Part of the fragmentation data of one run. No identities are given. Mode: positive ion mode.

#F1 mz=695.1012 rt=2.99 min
MZ           abundance
-------------------------
152.056      85
153.060      4
241.953      100
259.963      32
330.719      4
357.025      48
358.027      4
393.003      72
394.004      15

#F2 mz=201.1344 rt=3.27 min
MZ           abundance
-------------------------
115.979      6
116.974      4
131.974      23
132.969      17
134.985      4
143.082      100
144.085      11
149.985      10
150.980      7
159.969      7
160.965      7
177.979      7
178.975      7

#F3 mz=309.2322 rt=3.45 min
MZ           abundance
-------------------------
101.060      11
208.112      3
209.120      3
286.923      5
309.232      100

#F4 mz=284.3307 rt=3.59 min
MZ           abundance
-------------------------
152.056      20
233.899      2
284.330      100

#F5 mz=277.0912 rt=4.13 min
MZ           abundance
-------------------------
132.007      24
132.991      14
150.018      6
156.007      15
173.033      100
174.035      7
175.049      5
191.044      47
192.044      7
219.038      25
220.040      4

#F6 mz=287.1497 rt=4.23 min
MZ           abundance
-------------------------
183.092      19
229.097      100
230.100      21

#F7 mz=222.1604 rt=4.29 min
MZ           abundance
-------------------------
78.104       4
80.998       3
119.049      5
140.962      5
158.972      5
180.150      8
204.138      8
222.161      100

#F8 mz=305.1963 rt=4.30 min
MZ           abundance
-------------------------
101.138      3
110.915      4
146.060      14
188.071      100
189.074      16
246.831      3
247.144      50
248.147      12

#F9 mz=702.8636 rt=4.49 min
MZ           abundance
-------------------------
90.977       40
158.964      50
226.952      100
227.955      3
362.926      16
430.913      5

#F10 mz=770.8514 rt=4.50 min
MZ           abundance
-------------------------
90.977       35
158.964      50
226.952      100
227.955      3
294.939      4
362.927      22
430.915      12

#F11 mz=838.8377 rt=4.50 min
MZ           abundance
-------------------------
90.977       30
158.964      45
226.952      100
227.955      4
294.938      5
362.927      21
430.915      14

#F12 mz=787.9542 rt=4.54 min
MZ           abundance
-------------------------
176.066      100
177.068      3
184.073      36
226.952      5
312.040      52
448.016      4
524.596      3

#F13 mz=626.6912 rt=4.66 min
MZ           abundance
-------------------------
122.924      100
206.886      70
208.014      3
290.846      38

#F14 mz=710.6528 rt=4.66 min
MZ           abundance
-------------------------
89.060       8
122.925      72
206.886      100
285.844      6
290.847      57
305.802      5
548.291      7

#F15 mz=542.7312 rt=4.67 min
MZ           abundance
-------------------------
122.925      100
206.886      62
290.847      13

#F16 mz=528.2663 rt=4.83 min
MZ           abundance
-------------------------
86.097       20
114.969      3
181.197      3
199.108      11
204.969      3
217.119      100
218.122      12
339.270      3

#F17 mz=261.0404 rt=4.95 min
MZ           abundance
-------------------------
138.993      65
173.076      5
202.987      47
221.000      33
261.041      100

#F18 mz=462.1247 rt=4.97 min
MZ           abundance
-------------------------
81.034       42
121.025      4
149.031      4
200.992      56
219.003      24
251.316      4
251.768      4
345.046      100
346.047      7
402.133      5

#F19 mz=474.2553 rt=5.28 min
MZ           abundance
-------------------------
86.097       100
99.949       5
130.059      4
189.123      20
207.958      4
240.133      4
258.145      9
286.140      20

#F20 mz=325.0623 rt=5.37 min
MZ           abundance
-------------------------
112.050      100
113.047      11
113.054      62

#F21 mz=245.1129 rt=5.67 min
MZ           abundance
-------------------------
148.061      12
179.991      4
180.993      5
181.989      5
245.113      100

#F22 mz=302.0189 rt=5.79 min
MZ           abundance
-------------------------
90.948       4
97.076       4
99.092       11
99.948       3
112.100      100
113.103      4
114.935      4
116.951      4
130.966      4
157.006      11
162.009      4
171.992      5
172.029      10
174.008      5
186.045      8
200.972      4
212.024      3
217.027      18
229.998      4
230.034      3
243.006      5
302.019      21

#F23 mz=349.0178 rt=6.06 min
MZ           abundance
-------------------------
112.099      10
140.996      7
159.006      12
161.970      9
163.985      7
169.027      9
187.001      14
199.050      16
205.012      11
207.975      18
215.032      11
219.027      9
231.999      10
233.010      6
233.043      87
234.046      9
246.014      6
259.022      16
261.038      40
305.027      60
306.030      10
349.018      100

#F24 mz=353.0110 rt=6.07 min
MZ           abundance
-------------------------
87.043       5
123.981      7
134.998      27
163.029      6
167.973      6
173.020      5
179.023      5
190.994      7
203.042      8
211.968      10
223.021      5
229.975      4
236.038      5
237.036      55
247.032      7
251.009      51
263.015      6
265.031      31
305.023      5
309.020      56
310.024      8
353.012      100

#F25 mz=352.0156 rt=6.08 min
MZ           abundance
-------------------------
112.100      21
113.103      8
119.976      6
162.999      10
190.995      10
202.046      8
203.042      6
211.969      8
218.028      7
219.025      9
223.021      8
235.038      24
235.992      7
236.042      59
237.036      100
262.020      9
263.016      22
264.035      11
265.031      43
308.025      43
309.020      91
352.015      90

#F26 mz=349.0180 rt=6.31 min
MZ           abundance
-------------------------
112.100      7
114.095      4
159.007      8
161.969      7
190.051      10
199.050      19
205.013      7
207.976      9
215.032      6
232.000      6
233.043      69
234.044      6
246.017      6
259.023      8
261.038      18
305.027      64
306.028      7
333.088      5
349.018      100

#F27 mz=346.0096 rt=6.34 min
MZ           abundance
-------------------------
93.922       4
99.091       6
103.123      5
112.099      100
116.950      6
138.134      5
157.005      6
162.009      5
172.030      7
174.009      6
186.045      5
212.025      5
214.041      5
217.027      26
229.998      7
230.036      6
240.846      5
243.006      7
258.029      5
261.017      6
302.018      47
303.022      8

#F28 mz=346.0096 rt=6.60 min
MZ           abundance
-------------------------
96.997       4
112.099      100
113.103      10
114.936      5
115.979      5
157.006      5
162.008      5
172.029      8
174.010      6
186.045      10
203.764      4
212.025      5
217.027      9
218.745      4
229.998      7
230.034      7
243.008      6
261.014      5
302.019      46
346.009      8

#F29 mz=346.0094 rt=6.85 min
MZ           abundance
-------------------------
76.011       5
97.076       5
112.099      100
130.967      7
151.982      6
162.009      8
172.030      13
174.008      11
174.872      7
217.027      12
243.007      7
302.018      52
346.012      11

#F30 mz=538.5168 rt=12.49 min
MZ           abundance
-------------------------
82.065       3
252.268      7
264.268      100
265.271      26
282.277      19
283.283      14

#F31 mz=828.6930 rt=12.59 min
MZ           abundance
-------------------------
86.096       6
184.073      67
252.269      17
264.268      100
265.272      16
282.278      9
630.619      19
631.618      10
648.632      9
649.632      4

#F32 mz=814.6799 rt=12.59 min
MZ           abundance
-------------------------
86.096       9
125.000      5
184.073      100
185.076      8
252.268      14
264.268      77
265.271      14
282.278      5
616.603      16
617.606      6
634.610      6

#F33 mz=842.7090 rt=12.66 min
MZ           abundance
-------------------------
82.065       3
184.073      81
252.268      16
264.240      4
264.268      100
264.296      6
265.271      16
278.283      5
282.279      7
292.300      12
314.244      4
590.522      3
644.634      14
645.634      7
694.097      3

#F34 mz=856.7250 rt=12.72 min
MZ           abundance
-------------------------
75.880       4
95.086       5
106.052      5
184.073      43
246.112      5
264.269      18
272.273      5
280.299      10
292.299      100
293.302      20
411.695      5
579.535      19
583.240      5
586.479      5
628.469      5
658.649      20
659.649      9
676.657      7

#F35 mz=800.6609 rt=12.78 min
MZ           abundance
-------------------------
86.096       5
121.102      4
184.073      100
252.269      14
264.269      88
265.272      15
282.277      4
589.977      3
590.592      4
602.584      15
603.587      4

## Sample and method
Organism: Homo sapiens
Acquired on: Q Exactive
Preparation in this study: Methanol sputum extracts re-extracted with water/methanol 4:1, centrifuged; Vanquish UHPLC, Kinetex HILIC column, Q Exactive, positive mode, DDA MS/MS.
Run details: aspergillus reads: present; clinical group: cystic fibrosis; extract: methanol, then water/methanol 4:1; material: sputum; method: HILIC positive DDA Q Exactive; treatment: tobramycin
Project: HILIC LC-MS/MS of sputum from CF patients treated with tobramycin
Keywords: Cystic fibrosis, HILIC, Sputum
